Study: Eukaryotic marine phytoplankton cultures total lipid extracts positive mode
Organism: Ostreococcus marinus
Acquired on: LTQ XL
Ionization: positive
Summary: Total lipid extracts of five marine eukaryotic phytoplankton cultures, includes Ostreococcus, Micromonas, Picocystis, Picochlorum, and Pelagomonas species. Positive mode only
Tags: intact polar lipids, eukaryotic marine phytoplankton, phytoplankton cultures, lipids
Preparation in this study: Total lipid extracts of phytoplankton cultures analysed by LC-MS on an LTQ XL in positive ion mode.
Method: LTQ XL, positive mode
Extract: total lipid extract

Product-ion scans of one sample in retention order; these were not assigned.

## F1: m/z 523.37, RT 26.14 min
mz,intensity
144.029,6
200.157,5
203.115,2
236.101,100
237.189,32
238.142,2
290.136,5
374.276,3
384.323,2
385.214,2
401.282,2
504.320,72
505.348,56
506.524,13

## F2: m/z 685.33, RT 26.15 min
mz,intensity
221.061,31
223.129,5
265.014,41
271.096,46
283.149,4
309.039,34
311.205,9
315.108,72
327.210,9
353.127,43
377.351,9
397.230,17
415.227,11
421.137,7
441.208,11
459.250,9
465.271,7
485.158,7
490.949,5
503.358,100
509.358,12
535.185,11
553.364,12
579.235,5
596.795,7
597.445,32
641.399,40
667.128,10

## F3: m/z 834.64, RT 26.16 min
mz,intensity
236.142,3
313.277,5
335.311,2
425.275,3
426.218,2
504.376,78
505.409,40
506.411,9
522.355,89
523.357,51
524.389,13
525.452,2
528.318,70
529.348,41
530.393,10
531.419,2
539.328,3
546.377,100
547.382,62
548.360,17
549.417,3
573.391,7
590.508,3
591.447,6
799.494,4
817.275,6
832.530,17

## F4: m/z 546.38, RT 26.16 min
mz,intensity
162.071,3
165.071,3
166.933,3
170.967,6
185.076,2
200.116,7
234.156,3
236.144,75
237.186,14
290.292,5
291.256,3
330.052,7
330.945,2
357.273,4
370.220,15
371.236,5
385.296,4
396.281,3
397.242,5
426.318,4
436.144,6
450.452,2
451.490,4
468.430,4
477.108,5
490.780,6
528.386,100
529.439,80

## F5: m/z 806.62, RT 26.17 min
mz,intensity
236.155,4
478.383,6
496.392,11
497.437,2
502.338,67
503.354,15
504.332,44
505.365,12
520.319,78
521.469,27
522.372,100
523.475,31
528.417,7
546.284,8
576.341,2
577.479,2
630.534,2
703.511,4

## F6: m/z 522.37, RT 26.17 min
mz,intensity
144.180,7
160.198,3
162.067,5
171.148,2
187.195,5
188.130,3
200.045,4
208.893,2
236.079,100
237.178,8
259.232,3
287.282,2
290.146,5
346.409,2
385.172,2
425.272,4
503.306,20
504.362,54
505.323,6

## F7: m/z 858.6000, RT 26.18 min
mz,intensity
425.257,3
528.374,85
529.391,37
530.450,9
546.328,100
547.334,46
548.410,10
549.413,2
680.443,3
856.564,7

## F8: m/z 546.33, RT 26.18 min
mz,intensity
200.216,3
236.104,97
237.178,8
290.279,9
370.190,8
398.431,2
410.323,2
436.384,2
450.348,2
468.416,2
528.373,100
529.435,44

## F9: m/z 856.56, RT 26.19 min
mz,intensity
425.352,3
528.359,81
529.365,21
546.363,100
547.395,32
680.540,3

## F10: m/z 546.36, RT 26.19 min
mz,intensity
162.175,3
195.188,2
200.165,2
223.225,2
236.130,78
237.206,8
290.027,4
352.296,4
358.188,2
370.283,3
372.289,3
382.197,3
394.164,4
410.229,7
528.333,100
529.437,25

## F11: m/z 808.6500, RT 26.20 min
mz,intensity
236.227,2
480.372,3
498.406,4
502.375,3
503.479,4
504.398,52
505.345,15
520.423,4
522.306,100
523.348,31
524.409,2
528.329,3
546.335,6

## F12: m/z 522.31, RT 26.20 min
mz,intensity
144.092,3
147.085,2
156.947,2
162.151,4
200.171,7
236.139,100
237.093,13
290.243,9
412.493,2
436.407,2
445.327,2
504.310,97
505.375,30
